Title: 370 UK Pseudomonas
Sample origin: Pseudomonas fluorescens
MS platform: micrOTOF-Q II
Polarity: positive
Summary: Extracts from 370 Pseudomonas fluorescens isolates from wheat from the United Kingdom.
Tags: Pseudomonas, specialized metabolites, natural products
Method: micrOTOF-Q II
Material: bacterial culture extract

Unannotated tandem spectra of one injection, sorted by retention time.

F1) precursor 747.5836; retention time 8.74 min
high, over 33%: 745.561, 747.578
mid, 8 to 33%: 521.308, 523.323, 633.438, 634.439, 635.455, 636.461, 709.387
low, up to 8%: 391.177, 409.185, 522.319, 744.528, 744.848

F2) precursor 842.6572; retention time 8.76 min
high, over 33%: 279.090, 297.101, 561.343, 673.470, 785.593
mid, 8 to 33%: 233.085, 251.093, 261.081, 449.215, 674.470, 733.495, 786.599, 840.631, 842.651
low, up to 8%: 207.101, 235.099, 417.306, 621.370

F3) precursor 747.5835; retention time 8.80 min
high, over 33%: 633.425, 635.449, 745.554
mid, 8 to 33%: 409.185, 521.304, 522.318, 523.323, 634.430, 636.453, 637.454, 709.378
low, up to 8%: 524.326, 744.172, 745.207

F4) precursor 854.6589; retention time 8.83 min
high, over 33%: 630.394, 742.523, 743.533
mid, 8 to 33%: 500.261, 612.389, 631.405, 744.526, 850.601, 851.589

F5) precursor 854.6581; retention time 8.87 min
high, over 33%: 854.655
mid, 8 to 33%: 630.403, 742.532, 743.527
low, up to 8%: 342.139, 518.269, 612.384, 631.418, 632.408, 744.528, 850.604, 851.596

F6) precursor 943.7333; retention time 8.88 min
high, over 33%: 941.712, 943.729
mid, 8 to 33%: 719.479, 831.598, 832.597, 940.691
low, up to 8%: 226.958, 265.971, 362.928, 374.163, 401.945, 699.533, 829.595, 833.588

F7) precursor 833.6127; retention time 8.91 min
high, over 33%: 833.612
low, up to 8%: 765.459, 831.131

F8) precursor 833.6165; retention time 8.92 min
high, over 33%: 833.618
low, up to 8%: 830.641

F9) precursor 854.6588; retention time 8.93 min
high, over 33%: 854.662
mid, 8 to 33%: 630.405, 742.537, 743.541
low, up to 8%: 341.133, 362.936, 500.268, 518.277, 519.288, 612.406, 631.410, 744.536, 850.607, 851.613

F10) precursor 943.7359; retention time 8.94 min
high, over 33%: 943.733
mid, 8 to 33%: 831.613, 940.702, 941.724
low, up to 8%: 226.956, 265.961, 300.165, 328.160, 362.928, 374.170, 469.939, 719.487, 720.475, 832.612, 833.610

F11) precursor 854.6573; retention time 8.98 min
high, over 33%: 854.651
mid, 8 to 33%: 630.401, 742.528, 743.531
low, up to 8%: 500.263, 518.279, 631.400, 744.535

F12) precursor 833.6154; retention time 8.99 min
high, over 33%: 833.608
low, up to 8%: 830.625, 831.620

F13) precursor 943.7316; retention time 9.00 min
high, over 33%: 943.724
mid, 8 to 33%: 831.601, 832.600, 940.690, 941.704
low, up to 8%: 265.962, 374.162, 469.928, 719.471, 720.486, 833.606

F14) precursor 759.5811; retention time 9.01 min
high, over 33%: 759.578
mid, 8 to 33%: 535.328, 647.452, 648.458
low, up to 8%: 195.002, 405.194, 423.197, 517.322, 536.334, 649.465

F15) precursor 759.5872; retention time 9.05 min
high, over 33%: 535.324, 647.449, 648.450
mid, 8 to 33%: 423.199, 517.313, 536.327, 649.455
low, up to 8%: 405.189, 424.203, 518.318, 537.331

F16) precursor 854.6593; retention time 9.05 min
high, over 33%: 630.397, 742.520, 743.524
mid, 8 to 33%: 500.273, 518.274, 612.376, 613.388, 631.399, 744.531

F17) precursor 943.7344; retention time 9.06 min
high, over 33%: 719.469, 831.594, 832.595, 833.607, 940.679, 941.693
mid, 8 to 33%: 939.713

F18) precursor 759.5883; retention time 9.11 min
high, over 33%: 759.584
mid, 8 to 33%: 535.331, 647.457
low, up to 8%: 391.284, 405.193, 423.205, 424.205, 517.319, 518.328, 536.333, 648.458, 649.463

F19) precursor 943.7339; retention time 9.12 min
high, over 33%: 943.731
mid, 8 to 33%: 226.957, 831.601, 832.599
low, up to 8%: 607.347, 940.691, 941.709

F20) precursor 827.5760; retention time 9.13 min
high, over 33%: 759.583, 760.585
mid, 8 to 33%: 647.452, 648.465, 761.588
low, up to 8%: 535.332

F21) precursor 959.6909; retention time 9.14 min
high, over 33%: 959.688
mid, 8 to 33%: 759.591, 847.565
low, up to 8%: 735.440, 848.562

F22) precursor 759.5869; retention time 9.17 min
high, over 33%: 759.584
mid, 8 to 33%: 535.330, 647.457
low, up to 8%: 405.190, 423.204, 424.205, 517.317, 536.335, 537.339, 648.460, 649.460

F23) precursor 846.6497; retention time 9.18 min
high, over 33%: 846.647
mid, 8 to 33%: 604.468, 734.522, 779.499
low, up to 8%: 520.334, 521.317, 622.386, 735.531, 780.482

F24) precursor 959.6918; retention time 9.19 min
high, over 33%: 959.689
mid, 8 to 33%: 759.582, 847.565, 848.565
low, up to 8%: 956.736

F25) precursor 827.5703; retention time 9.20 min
high, over 33%: 759.583, 760.587
mid, 8 to 33%: 647.454, 761.587
low, up to 8%: 536.328, 648.456

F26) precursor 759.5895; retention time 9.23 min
high, over 33%: 759.586
mid, 8 to 33%: 535.331, 647.459
low, up to 8%: 405.196, 423.207, 517.318, 536.336, 537.337, 648.462, 649.463

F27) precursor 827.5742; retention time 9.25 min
high, over 33%: 759.582, 760.583
mid, 8 to 33%: 647.455, 648.458, 761.580
low, up to 8%: 535.329, 762.592

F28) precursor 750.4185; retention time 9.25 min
high, over 33%: 709.389, 710.392, 711.389
mid, 8 to 33%: 712.389
low, up to 8%: 693.359, 694.361, 695.361

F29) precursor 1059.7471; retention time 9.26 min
high, over 33%: 1059.744
mid, 8 to 33%: 377.130, 378.133, 999.724, 1056.773, 1057.777
low, up to 8%: 349.126, 395.136, 416.169, 996.737, 997.750, 1000.716, 1055.767

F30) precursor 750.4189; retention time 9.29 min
high, over 33%: 709.389, 710.392, 711.388
mid, 8 to 33%: 712.390
low, up to 8%: 693.357, 694.357, 695.353

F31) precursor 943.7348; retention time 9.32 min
high, over 33%: 943.730
mid, 8 to 33%: 831.604, 832.608
low, up to 8%: 226.950, 362.930, 401.941, 430.919, 719.477, 941.728

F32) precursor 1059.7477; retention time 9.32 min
high, over 33%: 1059.741
mid, 8 to 33%: 331.126, 359.114, 377.131, 999.718, 1056.771, 1057.780
low, up to 8%: 226.952, 349.131, 378.131, 395.137, 887.600, 996.744, 997.770, 1000.714

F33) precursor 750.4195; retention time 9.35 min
high, over 33%: 709.382, 710.387, 711.381
mid, 8 to 33%: 693.350, 712.384
low, up to 8%: 694.356, 695.355

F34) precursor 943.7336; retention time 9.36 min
high, over 33%: 943.723
mid, 8 to 33%: 831.600, 832.605
low, up to 8%: 226.953, 265.963, 362.934, 607.344, 719.473, 833.606

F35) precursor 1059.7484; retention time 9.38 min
high, over 33%: 1059.734
mid, 8 to 33%: 377.128, 395.137, 1056.771, 1057.770
low, up to 8%: 313.111, 331.122, 349.132, 359.120, 378.130, 451.197, 887.587, 888.581, 996.750, 999.714, 1000.719, 1055.739

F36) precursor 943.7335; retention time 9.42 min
high, over 33%: 943.726
mid, 8 to 33%: 831.596, 832.602
low, up to 8%: 265.968, 430.922, 589.332, 607.351, 719.468, 720.479, 833.603, 941.703

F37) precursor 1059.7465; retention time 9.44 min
high, over 33%: 1059.735
mid, 8 to 33%: 331.123, 377.126, 999.710, 1056.772, 1057.775
low, up to 8%: 285.112, 303.122, 313.108, 333.146, 341.102, 349.139, 359.115, 378.122, 395.135, 451.198, 947.614, 1000.725

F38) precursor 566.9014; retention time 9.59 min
high, over 33%: 567.303
mid, 8 to 33%: 566.312

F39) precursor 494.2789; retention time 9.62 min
high, over 33%: 494.279
mid, 8 to 33%: 469.263
low, up to 8%: 469.932

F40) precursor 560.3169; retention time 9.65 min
high, over 33%: 560.319
mid, 8 to 33%: 513.294, 513.623, 537.630, 537.977, 557.313, 557.653, 557.985, 558.313
low, up to 8%: 513.968, 541.307
